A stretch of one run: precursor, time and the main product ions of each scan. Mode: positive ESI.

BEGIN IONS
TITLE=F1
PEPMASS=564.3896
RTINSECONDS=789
564.3896 58
132.1020 24
104.1070 100
73.0286 3
END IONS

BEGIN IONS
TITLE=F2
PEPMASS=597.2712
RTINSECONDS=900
597.2695 100
553.2803 49
503.2463 12
465.2312 5
END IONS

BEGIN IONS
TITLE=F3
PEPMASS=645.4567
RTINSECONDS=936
132.1020 24
104.1069 100
END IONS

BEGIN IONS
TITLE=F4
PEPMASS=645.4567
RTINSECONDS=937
132.1018 23
104.1068 100
86.0964 3
END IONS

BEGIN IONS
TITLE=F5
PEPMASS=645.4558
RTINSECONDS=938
132.1019 23
104.1068 100
86.0961 3
END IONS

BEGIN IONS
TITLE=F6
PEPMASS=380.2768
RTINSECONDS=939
157.1006 10
155.0103 100
98.9840 85
81.0331 5
END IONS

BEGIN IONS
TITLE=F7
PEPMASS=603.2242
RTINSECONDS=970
603.2233 100
527.2070 20
498.2067 31
471.2183 5
END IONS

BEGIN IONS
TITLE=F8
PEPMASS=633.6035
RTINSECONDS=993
317.3049 100
99.1164 5
93.0542 77
75.0436 27
END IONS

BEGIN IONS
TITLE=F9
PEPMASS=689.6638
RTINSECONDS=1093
345.3363 100
99.1167 4
93.0543 65
75.0434 23
END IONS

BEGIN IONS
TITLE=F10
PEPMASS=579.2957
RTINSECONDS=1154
579.2953 100
564.2719 41
504.2508 4
477.2287 10
422.2455 13
END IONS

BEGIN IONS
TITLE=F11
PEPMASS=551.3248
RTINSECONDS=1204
551.3234 10
222.0760 81
190.0500 41
162.0547 100
130.0290 5
END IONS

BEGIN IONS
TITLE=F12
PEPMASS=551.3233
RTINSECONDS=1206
551.3245 8
222.0761 84
190.0498 44
162.0549 100
130.0284 5
END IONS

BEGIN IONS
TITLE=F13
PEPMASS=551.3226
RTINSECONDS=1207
222.0764 89
190.0500 52
162.0548 100
130.0286 5
END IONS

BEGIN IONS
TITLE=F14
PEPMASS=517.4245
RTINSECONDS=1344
282.2786 11
264.2690 100
137.0590 9
82.0650 3
END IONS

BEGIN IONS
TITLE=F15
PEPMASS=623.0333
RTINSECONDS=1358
540.0062 86
393.9692 46
331.9529 30
115.0862 100
END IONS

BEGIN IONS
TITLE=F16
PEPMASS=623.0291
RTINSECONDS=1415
540.0074 88
393.9720 38
115.0858 100
END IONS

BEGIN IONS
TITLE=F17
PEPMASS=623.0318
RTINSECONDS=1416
540.0071 68
393.9700 36
115.0860 100
END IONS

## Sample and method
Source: Montastraea cavernosa
MS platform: impact II
Preparation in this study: Syringe samples from corals extracted with solvent; LC-MS/MS on a Bruker impact II QTOF.
Sample: material: coral syringe sample
Data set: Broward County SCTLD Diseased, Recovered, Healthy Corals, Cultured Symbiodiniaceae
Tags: Stony Coral Tissue Loss Disease, Montastraea cavernosa, Cultured Symbiodiniaceae, Field Corals, Corals, Broward County
Accession: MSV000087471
